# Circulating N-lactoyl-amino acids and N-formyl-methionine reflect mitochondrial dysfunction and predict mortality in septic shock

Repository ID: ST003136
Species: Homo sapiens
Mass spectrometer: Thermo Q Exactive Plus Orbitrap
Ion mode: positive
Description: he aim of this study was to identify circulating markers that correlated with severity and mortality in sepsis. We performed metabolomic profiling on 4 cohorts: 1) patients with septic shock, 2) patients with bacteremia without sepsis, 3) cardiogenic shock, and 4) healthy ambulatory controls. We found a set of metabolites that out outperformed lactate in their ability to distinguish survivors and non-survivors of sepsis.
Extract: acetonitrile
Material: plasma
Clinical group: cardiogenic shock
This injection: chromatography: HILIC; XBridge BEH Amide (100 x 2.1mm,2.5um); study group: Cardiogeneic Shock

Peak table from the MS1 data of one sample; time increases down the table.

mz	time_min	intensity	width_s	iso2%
201.077	3.70	7.1e5	6	-
553.059	3.70	4.9e5	16	-
554.057	3.70	4.5e5	17	34
302.123	3.70	3.8e5	7	-
181.038	3.70	3.1e5	21	-
551.062	3.70	3.1e5	19	-
205.064	3.70	2.3e5	7	-
159.077	3.70	2.3e5	12	-
113.107	3.70	1.8e5	7	-
124.039	3.70	1.6e5	19	-
230.046	3.70	1.3e5	21	-
454.207	3.70	1.3e5	6	-
593.333	3.70	1.0e5	7	-
234.041	3.70	9.6e4	21	-
118.050	3.70	7.6e4	13	-
713.566	3.70	6.5e4	13	-
319.129	3.70	6.4e4	8	-
366.549	3.70	6.2e4	13	-
108.081	3.70	5.9e4	10	-
649.323	3.70	5.9e4	7	-
154.050	3.70	5.8e4	16	-
93.065	3.70	5.6e4	19	-
154.061	3.70	5.4e4	24	-
870.078	3.70	4.8e4	21	-
173.092	3.70	4.3e4	19	-
74.097	3.72	1.0e6	6	-
313.085	3.72	6.8e5	5	-
127.050	3.72	6.7e5	10	-
114.055	3.72	3.5e5	17	-
76.039	3.72	3.2e5	11	-
128.046	3.72	2.3e5	12	-
146.081	3.72	2.2e5	6	-
160.097	3.72	2.0e5	6	-
172.097	3.72	1.5e5	7	-
141.066	3.72	1.4e5	14	-
98.060	3.72	1.3e5	16	-
217.107	3.72	1.3e5	7	-
500.285	3.72	1.3e5	5	-
456.332	3.72	1.1e5	5	-
160.133	3.72	1.1e5	10	-
100.039	3.72	9.4e4	17	-
126.022	3.72	9.0e4	6	-
157.043	3.72	8.4e4	5	-
90.055	3.72	8.4e4	22	-
167.107	3.72	8.2e4	8	-
174.076	3.72	8.0e4	6	-
224.092	3.72	7.9e4	5	-
145.061	3.72	6.4e4	10	-
131.082	3.72	6.2e4	13	-
194.069	3.72	5.8e4	22	-
140.046	3.72	4.2e4	12	-
596.250	3.72	4.1e4	6	-
171.102	3.72	3.7e4	6	-
240.102	3.74	1.2e6	10	-
144.066	3.74	1.1e6	12	-
169.061	3.74	1.0e6	11	-
188.128	3.74	4.1e5	5	-
190.107	3.74	3.3e5	5	-
204.087	3.74	3.2e5	4	-
203.049	3.74	3.1e5	5	-
170.970	3.74	3.0e5	5	-
142.123	3.74	2.4e5	5	-
186.076	3.74	2.2e5	6	-
341.044	3.74	1.9e5	12	-
416.112	3.74	1.6e5	4	-
110.035	3.74	1.4e5	10	-
138.055	3.74	1.3e5	13	-
239.091	3.74	1.3e5	5	-
154.038	3.74	1.3e5	8	-
124.112	3.74	1.2e5	4	-
272.186	3.74	9.6e4	10	-
126.055	3.74	8.9e4	11	-
222.097	3.74	8.9e4	4	-
136.014	3.74	8.4e4	6	-
107.086	3.74	8.2e4	5	-
125.096	3.74	7.8e4	4	-
204.123	3.74	6.3e4	7	-
182.102	3.74	6.1e4	8	-
344.140	3.74	5.9e4	5	-
173.081	3.74	5.7e4	14	-
183.069	3.74	5.2e4	7	-
137.060	3.74	4.5e4	18	-
97.065	3.74	4.2e4	32	-
184.097	3.74	3.7e4	6	-
113.060	3.76	6.0e5	5	-
271.093	3.76	5.9e5	7	-
171.067	3.76	3.9e5	5	-
258.170	3.76	3.1e5	8	-
182.048	3.76	2.7e5	5	-
301.118	3.76	2.5e5	14	-
102.066	3.76	1.7e5	7	-
361.166	3.76	1.3e5	7	-
324.046	3.76	1.3e5	4	-
337.176	3.76	9.0e4	6	-
155.070	3.76	7.7e4	33	-
198.087	3.76	7.2e4	5	-
123.055	3.76	6.7e4	22	-
343.041	3.76	6.1e4	16	-
238.108	3.76	5.4e4	6	-
467.203	3.76	4.9e4	5	-
479.229	3.76	4.6e4	11	-
127.087	3.76	4.5e4	35	-
303.134	3.76	3.7e4	6	-
117.066	3.76	3.5e4	35	-
286.140	3.78	8.4e5	7	-
321.019	3.78	8.0e5	6	62
501.044	3.78	6.4e5	5	-
285.083	3.78	5.6e5	7	-
254.220	3.78	4.7e5	7	-
368.080	3.78	4.5e5	6	-
175.071	3.78	3.8e5	7	-
85.028	3.78	2.9e5	8	-
323.171	3.78	2.5e5	11	-
256.224	3.78	1.5e5	7	-
466.316	3.78	1.4e5	5	-
393.223	3.78	1.3e5	10	-
303.008	3.78	1.1e5	5	-
230.103	3.78	9.8e4	6	-
131.058	3.78	9.6e4	7	-
275.013	3.78	9.6e4	5	-
325.013	3.78	7.7e4	5	-
305.005	3.78	7.7e4	5	-
229.155	3.78	7.4e4	5	-
237.149	3.78	6.0e4	6	-
219.138	3.78	6.0e4	5	-
231.088	3.78	4.9e4	33	-
313.983	3.78	4.7e4	10	-
101.060	3.78	4.7e4	30	-
390.062	3.78	4.5e4	8	-
269.059	3.78	3.5e4	10	-
150.113	3.80	2.2e5	8	-
633.255	3.80	1.2e5	7	-
187.097	3.80	9.7e4	11	-
252.125	3.80	7.0e4	7	-
244.066	3.82	3.8e5	7	-
128.071	3.82	3.3e5	10	-
186.113	3.82	2.4e5	13	-
243.069	3.82	1.0e5	6	-
266.139	3.84	1.1e6	6	-
100.022	3.84	5.9e5	7	-
299.139	3.84	4.5e5	17	-
100.112	3.84	3.4e5	11	-
274.119	3.84	3.0e5	5	-
231.134	3.84	2.5e5	5	-
229.118	3.84	2.3e5	5	-
302.196	3.84	2.2e5	9	-
180.102	3.84	1.6e5	10	-
251.075	3.84	1.2e5	7	-
273.144	3.84	9.7e4	5	-
182.081	3.84	9.2e4	19	-
285.124	3.84	9.0e4	13	-
221.092	3.84	8.7e4	8	-
112.039	3.84	8.7e4	7	-
239.106	3.84	6.9e4	12	-
312.155	3.84	5.9e4	11	-
105.001	3.84	5.8e4	6	-
241.056	3.84	5.5e4	11	-
249.021	3.84	5.4e4	6	-
202.050	3.84	5.2e4	8	-
147.027	3.84	5.0e4	5	-
277.209	3.84	4.5e4	7	-
185.081	3.84	4.0e4	12	-
154.086	3.84	3.5e4	30	-
137.046	3.86	8.8e5	6	-
162.055	3.86	6.9e5	5	-
114.091	3.86	4.6e5	43	-
167.045	3.86	4.0e5	5	-
298.115	3.86	3.3e5	6	-
337.142	3.86	2.7e5	11	-
166.073	3.86	2.3e5	6	-
257.226	3.86	2.2e5	4	-
269.138	3.86	2.2e5	5	-
118.065	3.86	1.9e5	6	-
203.082	3.86	1.9e5	10	-
519.033	3.86	1.6e5	10	67
206.118	3.86	1.6e5	9	-
408.180	3.86	1.4e5	10	-
269.088	3.86	1.3e5	6	-
256.821	3.86	1.2e5	12	-
89.035	3.86	1.1e5	13	-
254.824	3.86	8.2e4	11	-
156.077	3.86	8.2e4	10	-
314.779	3.86	7.0e4	12	-
131.070	3.86	6.5e4	6	-
225.061	3.86	6.5e4	5	-
180.087	3.86	6.2e4	12	-
258.818	3.86	5.9e4	11	-
290.105	3.86	5.7e4	8	-
220.119	3.86	5.0e4	9	-
364.142	3.86	4.8e4	12	-
315.080	3.86	4.4e4	5	-
250.988	3.86	4.3e4	10	-
129.102	3.86	4.1e4	30	-
228.232	3.86	4.0e4	18	-
138.066	3.86	3.6e4	37	-
270.798	3.86	3.6e4	9	-
284.116	3.86	3.5e4	11	-
80.948	3.88	9.0e5	12	-
463.090	3.88	3.4e5	7	32
82.945	3.88	3.4e5	12	-
96.922	3.88	2.5e5	12	-
152.057	3.88	1.6e5	6	-
162.058	3.88	1.5e5	6	-
170.081	3.88	1.2e5	9	-
134.060	3.88	1.1e5	7	-
222.076	3.88	8.2e4	7	-
343.006	3.88	8.0e4	11	-
310.165	3.88	7.8e4	6	-
112.896	3.88	7.6e4	10	-
140.904	3.88	6.9e4	11	-
345.003	3.88	6.6e4	7	-
272.795	3.88	5.6e4	10	-
163.053	3.88	5.1e4	15	-
101.035	3.88	4.5e4	38	-
316.776	3.88	4.2e4	11	-
578.869	3.88	3.5e4	7	-
148.097	3.90	8.7e5	5	-
137.096	3.90	5.7e5	7	-
95.086	3.90	5.3e5	7	-
119.086	3.90	4.1e5	7	-
109.101	3.90	2.9e5	7	-
173.131	3.90	2.7e5	6	-
155.107	3.90	2.7e5	7	-
436.244	3.90	1.7e5	6	-
287.100	3.90	1.6e5	15	-
198.862	3.90	1.4e5	11	-
93.070	3.90	1.4e5	7	-
206.150	3.90	1.3e5	5	-
138.907	3.90	1.1e5	11	-
98.919	3.90	9.9e4	12	-
189.087	3.90	7.7e4	6	-
155.045	3.90	7.1e4	6	-
197.102	3.90	6.5e4	5	-
430.316	3.90	6.0e4	5	-
718.022	3.90	5.7e4	10	-
716.025	3.90	5.7e4	6	-
136.112	3.90	4.8e4	6	-
274.165	3.90	4.8e4	6	-
720.019	3.90	4.5e4	6	-
152.043	3.90	4.4e4	5	-
200.859	3.90	4.4e4	10	-
312.782	3.90	4.3e4	10	-
341.009	3.90	4.0e4	6	-
217.068	3.90	3.6e4	9	-
349.958	3.90	3.6e4	5	-
110.097	3.90	3.6e4	6	-
219.084	3.92	6.3e5	8	-
210.089	3.92	2.6e5	6	-
325.151	3.92	2.5e5	5	-
75.055	3.92	2.4e5	28	-
134.027	3.92	2.1e5	6	-
168.066	3.92	1.7e5	6	-
196.865	3.92	1.5e5	11	-
230.186	3.92	1.1e5	6	-
263.103	3.92	9.4e4	5	-
485.072	3.92	9.3e4	6	-
171.063	3.92	8.4e4	5	-
88.022	3.92	8.3e4	9	-
216.097	3.92	6.9e4	6	-
291.119	3.92	6.1e4	6	-
237.087	3.92	5.2e4	10	-
347.961	3.92	3.9e4	6	-
214.836	3.92	3.8e4	7	-
313.101	3.94	1.1e5	9	-
100.076	3.96	5.3e5	6	-
243.088	3.96	3.8e5	5	-
174.113	3.96	3.4e5	6	-
125.071	3.96	1.7e5	53	-
288.123	3.96	1.1e5	11	-
196.094	3.96	8.4e4	5	-
162.113	3.96	7.8e4	15	-
275.106	3.96	5.8e4	18	-
174.998	3.96	5.0e4	8	-
99.092	3.96	3.5e4	9	-
136.048	3.98	7.8e4	10	-
227.053	3.98	7.7e4	5	-
310.105	3.98	4.7e4	9	-
160.133	4.01	1.0e6	6	-
104.992	4.01	2.6e5	12	-
199.001	4.01	2.5e5	15	-
73.076	4.01	1.7e5	6	-
251.128	4.01	1.5e5	6	-
195.088	4.01	7.8e4	8	-
209.117	4.01	6.2e4	6	-
346.018	4.01	5.9e4	5	-
205.051	4.01	5.5e4	5	-
222.097	4.01	3.5e4	5	-
244.154	4.03	1.0e6	7	-
157.047	4.03	4.7e5	5	-
176.037	4.03	9.1e4	6	-
200.997	4.03	9.0e4	12	-
158.154	4.03	6.7e4	6	-
265.035	4.05	3.2e5	7	-
115.054	4.05	1.8e5	5	-
158.084	4.05	1.2e5	6	-
536.250	4.05	4.8e4	10	-
431.169	4.07	1.1e6	6	-
206.095	4.07	1.0e6	6	-
130.065	4.07	1.0e6	6	-
475.133	4.07	5.3e5	7	-
157.076	4.07	4.8e5	6	-
117.057	4.07	4.0e5	6	-
143.073	4.07	3.9e5	7	-
679.222	4.07	3.6e5	6	-
701.204	4.07	3.5e5	7	-
462.197	4.07	2.8e5	6	-
189.068	4.07	2.6e5	6	-
467.152	4.07	2.5e5	7	-
228.076	4.07	2.1e5	6	-
176.128	4.07	2.1e5	11	-
338.150	4.07	2.0e5	8	-
219.076	4.07	2.0e5	7	-
380.256	4.07	1.9e5	17	-
160.076	4.07	1.6e5	8	-
221.092	4.07	1.6e5	8	-
201.065	4.07	1.3e5	5	-
333.078	4.07	1.2e5	9	-
462.233	4.07	1.1e5	6	-
170.060	4.08	6.1e5	6	-
74.024	4.08	3.0e5	5	-
453.151	4.08	2.8e5	7	-
291.031	4.08	2.4e5	12	-
149.023	4.08	2.3e5	221	-
142.065	4.08	2.1e5	6	-
359.112	4.08	1.5e5	8	-
183.069	4.08	9.9e4	13	-
417.166	4.08	8.9e4	10	-
607.311	4.08	8.7e4	10	-
528.199	4.08	8.4e4	9	-
375.107	4.08	7.9e4	5	-
290.035	4.08	6.6e4	9	-
91.054	4.10	1.2e6	5	-
472.102	4.10	9.7e5	5	-
296.070	4.10	7.8e5	5	-
207.113	4.10	6.9e5	6	-
494.083	4.10	6.7e5	5	-
516.066	4.10	4.1e5	5	-
200.140	4.10	3.9e5	8	-
318.052	4.10	3.3e5	5	-
477.213	4.10	2.1e5	13	-
104.062	4.10	1.8e5	5	-
218.092	4.10	1.7e5	11	-
105.070	4.10	1.6e5	7	-
205.063	4.10	1.2e5	5	-
782.568	4.10	1.1e5	18	-
314.149	4.10	1.1e5	18	-
303.170	4.10	1.1e5	7	-
135.003	4.10	9.8e4	9	-
758.568	4.10	9.7e4	18	-
353.170	4.10	9.4e4	9	-
662.193	4.10	9.4e4	5	-
705.198	4.10	8.4e4	7	-
378.240	4.10	8.2e4	12	-
810.599	4.10	6.9e4	15	-
147.055	4.10	5.9e4	8	-
136.076	4.12	1.1e6	7	-
190.086	4.12	9.5e5	7	-
77.038	4.12	4.5e5	6	-
85.028	4.12	3.6e5	5	-
93.070	4.12	3.5e5	7	-
198.062	4.12	3.3e5	3	-
163.086	4.12	3.0e5	7	-
102.046	4.12	2.8e5	7	-
148.076	4.12	2.5e5	7	-
174.055	4.12	2.4e5	7	-
119.073	4.12	2.2e5	6	-
158.118	4.12	2.2e5	14	-
436.122	4.12	2.0e5	10	-
79.054	4.12	1.9e5	5	-
347.069	4.12	1.9e5	5	-
115.075	4.12	1.9e5	6	-
385.025	4.12	1.7e5	3	-
275.124	4.12	1.6e5	6	-
261.094	4.12	1.6e5	9	-
760.583	4.12	1.5e5	6	-
170.092	4.12	1.4e5	9	-
583.255	4.12	1.4e5	9	-
297.106	4.12	1.2e5	6	-
202.107	4.12	9.3e4	12	-
134.118	4.12	7.4e4	34	-
147.113	4.12	6.8e4	12	-
128.107	4.12	6.4e4	71	-
247.048	4.14	9.4e5	7	-
281.113	4.14	4.9e5	5	-
203.053	4.14	3.4e5	9	-
234.167	4.14	2.3e5	6	-
479.127	4.14	1.8e5	7	-
74.071	4.14	1.8e5	7	-
236.171	4.14	1.3e5	6	-
501.198	4.14	9.9e4	7	-
78.046	4.14	9.6e4	7	-
89.071	4.14	6.9e4	64	-
97.040	4.14	6.8e4	95	-
254.059	4.16	8.3e5	7	-
430.091	4.16	6.6e5	6	-
296.149	4.16	4.5e5	10	-
303.095	4.16	4.2e5	5	-
452.073	4.16	3.7e5	5	-
276.041	4.16	2.6e5	5	-
131.106	4.16	2.2e5	7	-
